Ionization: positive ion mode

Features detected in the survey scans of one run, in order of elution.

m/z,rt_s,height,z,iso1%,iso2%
184.978,600,1.5e1,-,-,-
159.966,600,1.2e1,-,-,-
153.981,600,1.0e1,-,-,-
460.238,600,2.4e1,-,-,-
113.021,600,8.1e0,-,-,-
236.940,600,7.1e0,-,-,-
154.992,601,1.6e1,-,-,-
183.087,601,7.1e0,-,-,-
141.960,601,4.2e1,-,-,-
100.014,601,1.1e1,-,-,-
111.524,602,1.6e1,-,-,-
117.966,602,7.4e0,-,-,-
130.014,602,7.1e0,-,-,-
102.037,603,7.1e0,-,-,-
128.954,605,4.0e1,-,-,-
139.991,605,3.1e1,-,-,-
143.961,605,1.3e1,-,-,-
176.970,605,5.1e0,-,-,-
346.266,606,1.3e1,-,-,-
461.265,606,6.1e0,-,-,-
110.022,606,2.9e1,-,-,-
159.966,606,1.2e1,-,-,-
242.881,606,6.1e0,-,-,-
100.958,606,5.1e0,-,-,-
112.516,607,8.1e0,-,-,-
117.963,607,1.1e1,-,-,-
101.512,607,5.1e0,-,-,-
130.010,608,6.3e0,-,-,-
335.235,609,2.4e1,-,-,-
169.975,609,1.4e1,-,-,-
715.332,609,5.1e0,-,-,-
337.216,610,4.5e1,-,-,-
701.302,610,1.5e1,-,-,-
346.275,610,1.9e1,-,-,-
461.255,610,6.1e0,-,-,-
381.241,611,1.6e1,-,-,-
113.015,611,1.6e1,-,-,-
112.960,611,1.2e1,-,-,-
368.133,611,2.2e1,-,-,-
367.123,612,3.9e1,-,-,-
